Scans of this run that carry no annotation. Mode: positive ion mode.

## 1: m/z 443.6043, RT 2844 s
```text
(207.023, 7)
(261.082, 100)
(304.273, 9)
(325.273, 9)
(372.180, 9)
(373.211, 17)
(385.260, 12)
(405.288, 22)
(425.280, 17)
(435.261, 18)
```

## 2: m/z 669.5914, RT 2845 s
```text
(289.086, 15)
(315.167, 13)
(317.109, 25)
(377.159, 16)
(405.207, 34)
(421.219, 20)
(449.215, 15)
(533.369, 100)
(534.381, 18)
(543.260, 61)
```

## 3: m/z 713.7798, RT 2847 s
```text
(271.126, 18)
(361.196, 18)
(449.225, 31)
(465.160, 14)
(493.269, 15)
(577.397, 100)
(578.403, 28)
(587.309, 61)
(588.275, 16)
(627.310, 36)
```

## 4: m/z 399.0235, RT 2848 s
```text
(240.046, 33)
(241.016, 18)
(244.087, 14)
(250.056, 16)
(268.077, 73)
(269.084, 16)
(296.051, 100)
(314.107, 74)
(369.136, 27)
(380.237, 21)
```

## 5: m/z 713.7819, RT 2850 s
```text
(271.137, 28)
(273.079, 19)
(361.214, 26)
(449.193, 44)
(493.271, 17)
(577.352, 100)
(578.362, 20)
(587.271, 60)
(627.328, 68)
(628.327, 25)
```

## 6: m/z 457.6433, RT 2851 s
```text
(275.023, 14)
(313.157, 100)
(314.074, 12)
(369.166, 56)
(411.270, 23)
(437.275, 15)
(439.443, 12)
(441.295, 12)
(448.254, 11)
(449.368, 9)
```

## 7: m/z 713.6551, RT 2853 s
```text
(271.100, 19)
(315.169, 17)
(361.155, 26)
(449.245, 48)
(493.265, 15)
(577.393, 80)
(578.383, 27)
(587.300, 64)
(627.329, 100)
(628.298, 36)
```

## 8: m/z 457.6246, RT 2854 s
```text
(261.083, 16)
(313.142, 100)
(315.080, 11)
(351.197, 14)
(369.228, 35)
(399.337, 8)
(411.377, 10)
(413.312, 8)
(437.312, 26)
(439.352, 8)
```

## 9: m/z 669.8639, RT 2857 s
```text
(229.031, 13)
(273.085, 14)
(289.024, 13)
(405.194, 27)
(421.183, 14)
(449.229, 14)
(533.321, 100)
(534.363, 20)
(543.254, 74)
(583.296, 30)
```

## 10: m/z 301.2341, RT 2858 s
```text
(245.010, 100)
(255.167, 1)
(273.210, 20)
```

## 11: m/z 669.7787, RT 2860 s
```text
(273.052, 18)
(317.179, 24)
(361.175, 15)
(405.222, 41)
(449.221, 17)
(533.361, 100)
(534.360, 24)
(543.260, 88)
(544.247, 21)
(583.300, 44)
```

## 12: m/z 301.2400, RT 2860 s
```text
(216.086, 54)
(244.991, 100)
(245.158, 8)
(282.273, 33)
(284.148, 73)
```

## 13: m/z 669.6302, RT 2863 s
```text
(289.073, 19)
(315.180, 18)
(317.136, 29)
(405.191, 43)
(421.137, 19)
(449.203, 22)
(533.354, 98)
(543.270, 100)
(583.255, 89)
(584.262, 32)
```

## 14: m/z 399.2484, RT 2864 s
```text
(240.054, 42)
(243.028, 73)
(268.085, 100)
(296.141, 90)
(299.211, 22)
(300.125, 30)
(311.275, 30)
(314.076, 69)
(353.274, 24)
(369.217, 43)
```

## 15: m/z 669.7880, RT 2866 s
```text
(273.108, 26)
(317.130, 36)
(405.212, 55)
(421.120, 17)
(533.349, 99)
(534.357, 23)
(543.271, 94)
(544.288, 19)
(583.281, 100)
(584.312, 30)
```

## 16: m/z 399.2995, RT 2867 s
```text
(240.116, 36)
(243.040, 71)
(268.083, 100)
(296.082, 69)
(297.022, 31)
(299.105, 34)
(300.172, 49)
(314.099, 64)
(315.117, 31)
(369.223, 29)
```

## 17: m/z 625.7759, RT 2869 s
```text
(271.107, 13)
(273.124, 24)
(361.147, 26)
(377.159, 13)
(405.165, 13)
(489.320, 65)
(490.367, 17)
(499.238, 100)
(500.258, 21)
(539.271, 21)
```

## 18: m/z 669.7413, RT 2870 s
```text
(273.046, 16)
(289.052, 17)
(317.140, 15)
(405.218, 27)
(449.202, 12)
(533.359, 51)
(534.353, 11)
(543.256, 42)
(583.296, 100)
(584.282, 16)
```

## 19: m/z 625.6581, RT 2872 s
```text
(229.008, 14)
(271.114, 13)
(273.088, 17)
(317.174, 14)
(361.175, 29)
(405.173, 16)
(489.331, 86)
(499.212, 100)
(500.213, 23)
(539.250, 25)
```

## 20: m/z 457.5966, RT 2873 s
```text
(261.067, 100)
(262.031, 5)
(288.123, 4)
(313.103, 35)
(314.113, 4)
(330.117, 4)
(369.160, 12)
(411.161, 11)
(437.264, 8)
(438.461, 4)
```

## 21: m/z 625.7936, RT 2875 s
```text
(271.133, 18)
(273.082, 24)
(289.094, 14)
(361.143, 56)
(363.121, 12)
(377.172, 15)
(489.313, 65)
(499.232, 100)
(500.244, 14)
(539.233, 49)
```

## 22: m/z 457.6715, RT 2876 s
```text
(244.054, 3)
(261.130, 100)
(262.057, 7)
(290.088, 5)
(313.104, 25)
(314.092, 3)
(369.222, 6)
(422.367, 5)
(437.231, 10)
(441.294, 8)
```

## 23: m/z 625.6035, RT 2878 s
```text
(271.164, 30)
(273.117, 26)
(361.166, 39)
(377.166, 23)
(405.169, 16)
(489.300, 46)
(499.218, 100)
(500.252, 16)
(539.243, 77)
(540.289, 17)
```

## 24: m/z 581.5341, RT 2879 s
```text
(229.068, 12)
(245.038, 7)
(317.123, 16)
(319.143, 7)
(333.112, 10)
(361.177, 11)
(445.291, 30)
(455.193, 100)
(456.166, 10)
(495.277, 7)
```

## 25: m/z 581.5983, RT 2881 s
```text
(229.035, 9)
(245.031, 7)
(317.123, 8)
(319.153, 9)
(333.079, 6)
(361.144, 7)
(445.292, 36)
(455.184, 100)
(456.197, 16)
(495.266, 7)
```

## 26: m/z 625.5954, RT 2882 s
```text
(271.134, 24)
(273.042, 29)
(361.183, 40)
(377.157, 14)
(405.204, 16)
(489.306, 76)
(499.214, 100)
(500.248, 23)
(539.233, 93)
(540.255, 19)
```

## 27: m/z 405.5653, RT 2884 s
```text
(217.086, 6)
(261.211, 4)
(277.081, 9)
(293.152, 100)
(321.198, 43)
(335.237, 45)
(336.129, 6)
(348.242, 8)
(359.024, 11)
(387.195, 4)
```

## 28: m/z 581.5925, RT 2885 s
```text
(229.061, 22)
(245.050, 14)
(273.068, 14)
(317.101, 19)
(333.113, 13)
(361.142, 13)
(445.311, 37)
(455.167, 100)
(456.203, 13)
(495.271, 19)
```

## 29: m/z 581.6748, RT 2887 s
```text
(229.062, 13)
(245.028, 10)
(273.060, 8)
(289.095, 7)
(317.154, 26)
(333.106, 11)
(445.282, 25)
(455.199, 100)
(456.194, 14)
(495.247, 27)
```

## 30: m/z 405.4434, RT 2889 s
```text
(281.176, 4)
(293.158, 100)
(294.086, 20)
(295.116, 7)
(321.305, 34)
(322.208, 4)
(335.189, 29)
(387.361, 2)
```

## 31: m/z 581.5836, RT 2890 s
```text
(229.033, 21)
(260.062, 11)
(317.121, 38)
(333.116, 18)
(361.193, 10)
(445.282, 36)
(455.167, 100)
(456.203, 16)
(495.234, 48)
(496.217, 15)
```

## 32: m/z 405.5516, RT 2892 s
```text
(277.117, 5)
(293.232, 40)
(321.117, 20)
(335.263, 100)
(369.334, 10)
```

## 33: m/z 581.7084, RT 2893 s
```text
(229.052, 19)
(317.112, 26)
(319.123, 12)
(333.117, 13)
(361.128, 10)
(445.300, 32)
(455.202, 100)
(456.239, 18)
(495.216, 45)
(496.263, 19)
```

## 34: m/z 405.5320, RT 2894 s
```text
(235.117, 8)
(293.109, 100)
(295.166, 10)
(321.298, 1)
(335.218, 59)
(336.261, 56)
(347.306, 5)
(361.241, 3)
(373.174, 2)
(391.430, 6)
```

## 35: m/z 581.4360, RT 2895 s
```text
(229.018, 13)
(304.132, 9)
(317.099, 21)
(333.128, 18)
(361.167, 8)
(445.293, 23)
(455.180, 100)
(456.236, 10)
(495.263, 54)
(496.271, 10)
```

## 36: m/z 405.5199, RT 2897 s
```text
(265.054, 5)
(277.210, 4)
(279.116, 4)
(293.134, 100)
(322.210, 3)
(327.364, 3)
(335.237, 70)
(373.119, 6)
(387.272, 3)
```

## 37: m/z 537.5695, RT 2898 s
```text
(216.034, 5)
(230.056, 5)
(260.035, 4)
(273.072, 12)
(289.047, 12)
(317.102, 4)
(401.253, 14)
(411.198, 100)
(412.144, 28)
(451.185, 12)
```

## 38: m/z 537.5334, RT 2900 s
```text
(260.076, 8)
(273.082, 18)
(289.089, 12)
(317.135, 7)
(318.081, 4)
(401.251, 11)
(411.152, 100)
(412.171, 19)
(451.212, 10)
(452.157, 4)
```

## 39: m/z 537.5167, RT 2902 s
```text
(229.993, 6)
(260.067, 7)
(273.055, 19)
(274.038, 7)
(289.075, 13)
(317.101, 10)
(401.258, 8)
(411.154, 100)
(412.178, 19)
(451.178, 24)
```

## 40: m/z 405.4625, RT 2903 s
```text
(218.086, 12)
(233.082, 3)
(293.130, 100)
(294.117, 20)
(295.054, 19)
(301.367, 20)
(320.055, 12)
(321.224, 14)
(335.295, 45)
(336.023, 13)
```

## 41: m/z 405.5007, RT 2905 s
```text
(235.073, 1)
(243.177, 5)
(247.179, 8)
(288.211, 10)
(293.119, 100)
(321.127, 37)
(335.261, 68)
(336.211, 10)
```

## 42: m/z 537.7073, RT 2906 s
```text
(229.077, 5)
(273.078, 20)
(289.073, 10)
(317.129, 6)
(318.135, 7)
(401.290, 8)
(411.142, 100)
(412.129, 21)
(451.188, 24)
(452.183, 9)
```

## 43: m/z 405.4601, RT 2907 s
```text
(283.054, 7)
(293.179, 66)
(294.116, 9)
(295.054, 16)
(296.210, 10)
(335.185, 100)
(336.304, 6)
```

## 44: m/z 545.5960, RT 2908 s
```text
(247.023, 48)
(286.992, 35)
(349.114, 67)
(350.211, 20)
(357.242, 23)
(413.180, 18)
(415.055, 37)
(484.492, 30)
(501.358, 100)
(516.368, 40)
```

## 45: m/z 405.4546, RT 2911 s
```text
(263.273, 14)
(278.180, 25)
(293.153, 100)
(294.147, 19)
(295.242, 19)
(319.273, 15)
(321.255, 18)
(335.203, 86)
(336.228, 15)
(359.089, 20)
```

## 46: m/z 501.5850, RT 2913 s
```text
(215.023, 9)
(305.170, 100)
(306.098, 28)
(376.180, 13)
(400.242, 13)
(427.242, 14)
(440.269, 17)
(441.346, 12)
(455.366, 17)
(457.314, 64)
```

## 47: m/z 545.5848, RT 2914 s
```text
(349.182, 100)
(350.086, 18)
(355.117, 29)
(363.179, 39)
(411.336, 23)
(458.380, 23)
(499.335, 24)
(502.462, 25)
(535.842, 25)
(536.430, 24)
```

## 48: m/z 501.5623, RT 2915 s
```text
(259.086, 8)
(300.116, 6)
(305.053, 100)
(337.398, 14)
(457.306, 29)
(465.336, 16)
(466.492, 9)
(483.023, 11)
(483.369, 24)
(485.366, 7)
```

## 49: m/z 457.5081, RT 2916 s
```text
(261.090, 100)
(313.094, 60)
(314.118, 7)
(369.271, 15)
(370.304, 10)
(428.211, 8)
(436.399, 8)
(439.120, 17)
(453.305, 94)
(454.333, 34)
```

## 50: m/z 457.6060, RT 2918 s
```text
(261.097, 61)
(313.108, 100)
(314.189, 40)
(316.148, 70)
(333.117, 30)
(343.148, 45)
(411.484, 67)
(413.388, 63)
(453.388, 32)
(454.310, 92)
```

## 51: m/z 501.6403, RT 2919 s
```text
(250.898, 13)
(305.137, 100)
(328.180, 18)
(357.149, 15)
(439.247, 12)
(457.228, 23)
(457.444, 17)
(463.337, 11)
(466.362, 10)
(483.242, 32)
```

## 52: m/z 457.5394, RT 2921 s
```text
(261.120, 100)
(275.118, 5)
(296.117, 6)
(313.086, 9)
(326.211, 21)
(369.086, 13)
(370.336, 20)
(413.242, 14)
(427.196, 16)
(439.274, 20)
```

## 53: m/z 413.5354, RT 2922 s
```text
(216.972, 100)
(229.272, 7)
(291.242, 14)
(329.117, 6)
(354.302, 4)
(367.179, 6)
(395.430, 10)
```

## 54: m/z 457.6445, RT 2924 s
```text
(209.023, 28)
(241.148, 22)
(261.133, 100)
(262.116, 7)
(313.086, 80)
(369.189, 17)
(411.179, 13)
(439.260, 2)
```

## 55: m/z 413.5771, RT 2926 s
```text
(307.117, 100)
(325.335, 61)
(355.322, 4)
(384.992, 55)
```

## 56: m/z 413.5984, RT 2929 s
```text
(208.991, 53)
(216.980, 2)
(218.054, 59)
(219.177, 11)
(270.336, 33)
(296.240, 9)
(367.335, 100)
(377.114, 8)
(395.236, 6)
(396.398, 71)
```

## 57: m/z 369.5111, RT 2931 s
```text
(324.242, 100)
```

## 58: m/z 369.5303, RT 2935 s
```text
(203.229, 12)
(325.180, 100)
(334.177, 59)
(341.334, 76)
```

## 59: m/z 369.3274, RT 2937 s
```text
(323.211, 49)
(324.227, 100)
```

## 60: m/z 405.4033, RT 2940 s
```text
(223.022, 10)
(277.053, 12)
(293.107, 76)
(294.304, 25)
(297.180, 15)
(317.085, 8)
(321.297, 23)
(335.173, 100)
(387.155, 17)
(387.347, 11)
```

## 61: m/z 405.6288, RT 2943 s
```text
(293.252, 25)
(294.117, 16)
(320.898, 53)
(321.212, 17)
(331.211, 18)
(335.186, 79)
(335.375, 20)
(336.196, 24)
(360.234, 100)
(377.273, 15)
```

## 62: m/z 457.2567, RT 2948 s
```text
(245.086, 15)
(261.084, 87)
(261.992, 15)
(313.142, 100)
(316.168, 36)
(343.325, 27)
(369.184, 26)
(370.234, 21)
(411.302, 21)
(421.322, 26)
```

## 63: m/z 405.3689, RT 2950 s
```text
(277.117, 18)
(293.094, 59)
(293.258, 15)
(318.992, 38)
(321.199, 11)
(322.117, 30)
(335.226, 100)
(351.211, 11)
(359.149, 22)
(360.224, 20)
```

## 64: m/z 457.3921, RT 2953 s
```text
(261.113, 94)
(313.124, 100)
(369.161, 49)
(369.363, 22)
(374.180, 22)
(386.117, 27)
(397.150, 34)
(411.339, 44)
(421.288, 33)
(439.282, 25)
```

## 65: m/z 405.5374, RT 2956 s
```text
(249.086, 33)
(266.992, 32)
(293.056, 64)
(293.229, 20)
(321.225, 29)
(335.183, 96)
(359.086, 14)
(360.318, 100)
(369.211, 21)
(377.305, 21)
```

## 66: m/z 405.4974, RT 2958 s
```text
(233.023, 12)
(293.133, 57)
(314.086, 14)
(321.289, 28)
(335.161, 80)
(336.136, 48)
(360.348, 100)
(363.149, 6)
(367.242, 14)
(387.238, 31)
```

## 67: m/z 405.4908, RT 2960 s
```text
(223.023, 30)
(277.011, 17)
(293.111, 86)
(293.340, 31)
(321.185, 35)
(335.250, 100)
(336.222, 36)
(360.263, 33)
(367.206, 19)
(375.055, 24)
```

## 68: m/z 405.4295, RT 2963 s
```text
(235.085, 7)
(277.218, 10)
(293.105, 40)
(294.333, 4)
(295.177, 4)
(315.037, 18)
(321.209, 17)
(335.149, 100)
(360.315, 60)
(387.299, 41)
```

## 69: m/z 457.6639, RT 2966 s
```text
(261.052, 46)
(313.156, 100)
(314.056, 11)
(315.212, 12)
(331.274, 7)
(343.149, 9)
(369.151, 45)
(411.349, 7)
(439.327, 7)
(441.266, 9)
```

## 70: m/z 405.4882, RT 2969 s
```text
(276.961, 10)
(293.169, 59)
(321.252, 26)
(322.221, 19)
(335.191, 100)
(335.361, 19)
(336.198, 23)
(359.173, 15)
(360.355, 70)
(367.211, 13)
```

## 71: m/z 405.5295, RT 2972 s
```text
(277.075, 14)
(293.194, 100)
(320.148, 17)
(321.205, 36)
(335.204, 89)
(336.095, 13)
(337.117, 11)
(360.408, 13)
(369.273, 8)
(387.167, 23)
```

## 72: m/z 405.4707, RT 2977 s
```text
(246.023, 14)
(255.086, 12)
(286.899, 6)
(293.107, 45)
(294.086, 10)
(321.196, 14)
(335.222, 100)
(336.165, 11)
(359.143, 8)
(376.336, 10)
```

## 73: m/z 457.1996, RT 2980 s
```text
(217.180, 11)
(246.039, 17)
(261.053, 61)
(313.130, 100)
(358.217, 12)
(369.146, 60)
(370.180, 13)
(439.413, 12)
(453.290, 27)
(453.458, 10)
```

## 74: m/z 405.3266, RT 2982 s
```text
(235.085, 5)
(293.076, 49)
(293.324, 12)
(294.154, 7)
(317.023, 5)
(321.272, 4)
(322.180, 18)
(335.224, 100)
(359.024, 7)
(360.292, 12)
```

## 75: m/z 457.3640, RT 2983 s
```text
(261.129, 66)
(262.078, 10)
(313.143, 100)
(369.171, 43)
(370.191, 20)
(376.302, 12)
(397.340, 12)
(453.323, 25)
(454.351, 11)
(455.355, 16)
```

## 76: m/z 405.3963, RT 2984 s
```text
(277.117, 7)
(284.180, 5)
(287.117, 5)
(293.160, 78)
(321.158, 11)
(322.243, 6)
(332.242, 8)
(335.166, 100)
(336.172, 13)
(387.331, 9)
```

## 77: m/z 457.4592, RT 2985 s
```text
(261.046, 32)
(262.154, 10)
(313.089, 100)
(314.120, 6)
(343.274, 10)
(369.180, 51)
(370.211, 7)
(399.250, 10)
(411.298, 24)
(419.274, 4)
```

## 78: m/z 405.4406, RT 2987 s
```text
(235.273, 6)
(277.192, 16)
(293.117, 100)
(318.054, 6)
(321.207, 44)
(335.168, 98)
(336.145, 14)
(359.023, 4)
(360.309, 8)
(386.367, 8)
```

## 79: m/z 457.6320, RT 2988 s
```text
(261.100, 43)
(313.117, 100)
(314.149, 8)
(369.228, 42)
(379.149, 4)
(411.304, 8)
(439.262, 7)
(453.867, 5)
(454.305, 5)
(455.379, 6)
```

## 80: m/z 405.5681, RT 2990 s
```text
(207.085, 13)
(260.179, 19)
(293.204, 48)
(321.297, 40)
(335.265, 93)
(336.195, 100)
(345.211, 16)
(359.104, 21)
(360.150, 37)
(387.242, 19)
```

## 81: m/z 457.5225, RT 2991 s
```text
(261.052, 60)
(275.048, 9)
(313.134, 100)
(317.211, 6)
(343.250, 10)
(369.192, 55)
(370.248, 18)
(412.309, 7)
(429.113, 11)
(454.273, 9)
```

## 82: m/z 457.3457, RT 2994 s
```text
(261.056, 41)
(307.149, 4)
(312.148, 8)
(313.154, 100)
(314.149, 8)
(317.117, 5)
(369.218, 52)
(383.117, 9)
(399.320, 9)
(411.318, 11)
```

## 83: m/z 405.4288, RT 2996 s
```text
(281.148, 10)
(293.145, 51)
(294.180, 5)
(295.179, 6)
(321.231, 31)
(334.211, 6)
(335.218, 100)
(359.127, 15)
(360.433, 8)
(387.331, 14)
```

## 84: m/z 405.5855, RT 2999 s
```text
(277.149, 11)
(278.148, 11)
(293.232, 96)
(295.125, 37)
(304.242, 11)
(320.367, 26)
(321.153, 10)
(335.221, 100)
(336.211, 24)
(378.149, 16)
```

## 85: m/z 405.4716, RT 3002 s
```text
(277.305, 13)
(293.153, 49)
(294.241, 3)
(321.140, 24)
(335.142, 100)
(336.213, 33)
(359.233, 18)
(361.180, 12)
(363.927, 3)
(387.267, 17)
```

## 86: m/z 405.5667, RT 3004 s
```text
(250.179, 12)
(282.211, 15)
(293.144, 100)
(294.179, 15)
(321.214, 14)
(335.195, 88)
(336.295, 28)
(359.121, 16)
(360.356, 31)
(387.086, 48)
```

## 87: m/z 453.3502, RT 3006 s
```text
(300.117, 9)
(313.152, 100)
(314.164, 22)
(317.170, 21)
(385.161, 5)
(391.262, 5)
(395.242, 4)
(407.428, 6)
(435.224, 8)
(436.280, 18)
```

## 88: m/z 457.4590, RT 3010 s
```text
(261.066, 64)
(301.180, 10)
(313.128, 100)
(314.115, 28)
(340.211, 9)
(369.231, 89)
(383.250, 8)
(411.285, 11)
(412.329, 8)
(439.396, 13)
```

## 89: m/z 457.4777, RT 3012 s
```text
(217.055, 8)
(261.102, 38)
(262.001, 7)
(313.144, 100)
(314.175, 13)
(369.240, 47)
(372.305, 8)
(411.237, 10)
(421.117, 7)
(449.305, 8)
```

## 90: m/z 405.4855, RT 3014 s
```text
(209.179, 9)
(293.164, 90)
(295.220, 9)
(302.054, 10)
(310.242, 9)
(315.054, 11)
(321.107, 12)
(335.195, 100)
(336.361, 9)
(386.399, 13)
```

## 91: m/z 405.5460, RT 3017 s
```text
(236.023, 27)
(277.037, 26)
(293.144, 46)
(321.273, 35)
(322.242, 50)
(333.211, 24)
(335.159, 100)
(360.263, 42)
(388.212, 36)
(388.440, 28)
```

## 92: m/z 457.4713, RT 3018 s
```text
(223.992, 7)
(261.108, 56)
(275.034, 5)
(313.124, 100)
(314.115, 15)
(314.348, 5)
(369.164, 31)
(370.218, 5)
(411.149, 6)
(439.359, 9)
```

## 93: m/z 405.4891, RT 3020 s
```text
(264.179, 13)
(277.086, 24)
(291.085, 16)
(293.105, 100)
(294.117, 25)
(309.086, 12)
(335.190, 76)
(336.210, 13)
(343.274, 18)
(359.178, 14)
```

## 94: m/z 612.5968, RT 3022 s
```text
(331.162, 69)
(525.419, 51)
(545.899, 56)
(583.425, 77)
(583.905, 100)
(588.400, 48)
(601.929, 81)
(602.421, 59)
(609.449, 48)
(610.416, 73)
```

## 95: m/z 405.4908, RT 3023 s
```text
(273.210, 22)
(275.148, 18)
(293.162, 100)
(321.228, 39)
(322.117, 30)
(333.086, 29)
(335.242, 17)
(336.082, 16)
(359.177, 14)
(363.992, 27)
```

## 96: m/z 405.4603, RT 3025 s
```text
(277.074, 11)
(293.149, 31)
(295.116, 11)
(299.148, 9)
(321.163, 12)
(335.241, 100)
(343.117, 17)
(359.032, 10)
(360.244, 8)
(362.273, 27)
```

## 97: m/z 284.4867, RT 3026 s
```text
(214.200, 100)
(242.211, 40)
```

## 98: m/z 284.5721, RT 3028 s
```text
(201.242, 25)
(214.102, 36)
(228.250, 66)
(242.148, 100)
(266.336, 29)
```

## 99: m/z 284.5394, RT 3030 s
```text
(214.242, 6)
(215.148, 12)
(228.242, 16)
(242.229, 100)
(243.147, 11)
```

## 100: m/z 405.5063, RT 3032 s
```text
(275.092, 22)
(293.182, 100)
(294.159, 13)
(321.209, 37)
(335.181, 87)
(336.150, 17)
(345.180, 15)
(360.336, 15)
(369.086, 26)
(388.245, 18)
```

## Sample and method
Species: Salinispora
Instrument: amaZon X
Preparation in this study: Crude extracts of Salinispora cultures analysed by LC-MS/MS in positive mode on an amaZon X ion-trap instrument.
Method: positive mode, amaZon X ion trap
Material: crude extract of culture
Data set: Salinispora species from Brazil
